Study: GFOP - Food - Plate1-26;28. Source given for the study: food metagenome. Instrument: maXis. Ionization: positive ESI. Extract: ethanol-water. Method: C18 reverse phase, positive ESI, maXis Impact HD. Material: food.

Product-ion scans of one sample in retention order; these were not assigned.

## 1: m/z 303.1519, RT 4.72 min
strong (>30%): 303.1519 294.1472
medium (5-30%): 288.1455 265.1089 256.1030 250.1022 191.0776
weak (<5%): 295.1495 285.1372 242.1041 226.1341 217.1278 212.0959 207.1082 197.0834 197.0222 183.0792 182.0723 149.0475

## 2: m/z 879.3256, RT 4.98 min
strong (>30%): 879.3274
medium (5-30%): 718.2777 717.2720 700.2673 699.2675
weak (<5%): 820.2891 819.2958 719.2764 657.2504 639.2393 614.2650 613.2662 203.0544 185.0472

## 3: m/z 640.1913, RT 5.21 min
strong (>30%): 287.0367 203.0330
medium (5-30%): 599.2105 474.1725 442.1835 441.1724 397.1812 339.1796 288.0432 271.0421 243.0486 204.0370 182.0208 153.1274 127.0012
weak (<5%): 573.1625 373.1106 355.1529 272.0472 215.0372 153.0159 141.0522 135.1185

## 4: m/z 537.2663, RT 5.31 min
strong (>30%): 537.2674 335.0945
medium (5-30%): 336.0975
weak (<5%): 333.0807

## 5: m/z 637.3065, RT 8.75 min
strong (>30%): 637.3024 582.2498 581.2411 525.1794 393.0840
medium (5-30%): 583.2517 526.1840 394.0903 337.0223 163.0117
weak (<5%): 161.1302

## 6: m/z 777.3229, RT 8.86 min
strong (>30%): 777.3237 579.1599 578.1542 377.1351
medium (5-30%): 580.1634 577.3085 576.3044 575.2977 424.1815 423.1764 378.1400 376.1268 240.0030 225.0160 222.1589 221.1497
weak (<5%): 608.2944 581.1667 440.1782 396.1873 395.1844 395.1477 242.0192 223.1601 177.1257

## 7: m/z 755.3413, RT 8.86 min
strong (>30%): 203.0336 153.1265
medium (5-30%): 215.0332 204.0387 135.1162
weak (<5%): 337.1454 184.0730 154.1298 107.0848

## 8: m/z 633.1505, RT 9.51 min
strong (>30%): 633.1487
medium (5-30%): 358.0647 357.0669 356.0715 355.0662 299.0591 287.0098 225.0474 223.0610
weak (<5%): 374.0981 373.0963 371.0997 361.0275 359.0609 359.0288 301.0591 300.0631 285.0070 268.9940 227.0383 226.0434 224.0643

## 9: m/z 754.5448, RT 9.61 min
strong (>30%): 754.5454
weak (<5%): 500.3227 184.0744

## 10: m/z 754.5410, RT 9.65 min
strong (>30%): 754.5448
weak (<5%): 184.0723

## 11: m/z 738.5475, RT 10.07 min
strong (>30%): 738.5479
weak (<5%): 736.5246 735.4637 611.5091 589.5231 484.3322 304.2668 148.9962

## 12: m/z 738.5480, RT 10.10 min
strong (>30%): 738.5485
weak (<5%): 736.5320 615.5454 611.5024 365.1017 148.9987

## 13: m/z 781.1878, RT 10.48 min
strong (>30%): 781.1880 184.0726
medium (5-30%): 778.5430 357.0681 356.0652 355.0688 299.0638 223.0664
weak (<5%): 615.4928 431.0853 374.0891 373.0999 371.0981 361.0268 359.0289 301.0614 285.0146 268.9978 225.0476 224.0662 185.0755

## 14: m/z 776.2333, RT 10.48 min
strong (>30%): 355.0698 299.0627 184.0729
medium (5-30%): 615.4988 445.1230 430.0825 429.0874 372.1020 371.1004 361.0271 360.0298 359.0265 357.0664 356.0679 341.0160 301.0581 300.0629 297.0803 285.0099 281.0479 225.0477 223.0634
weak (<5%): 773.5251 616.5045 589.5168 503.1067 431.0869 416.0307 373.1016 342.0171 284.8116 266.9940 224.0703 221.0785

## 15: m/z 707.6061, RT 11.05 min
strong (>30%): 707.6061
weak (<5%): 705.5888 365.0997 203.0504

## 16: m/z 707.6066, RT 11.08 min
strong (>30%): 707.6063
medium (5-30%): 705.5901
weak (<5%): 365.1076 190.9035

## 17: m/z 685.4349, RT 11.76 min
strong (>30%): 685.4360

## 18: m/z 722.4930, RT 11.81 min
strong (>30%): 685.4352
medium (5-30%): 686.4378 663.4549 607.3912 551.3296 495.2662
weak (<5%): 664.4606 608.3973 552.3317 496.2702
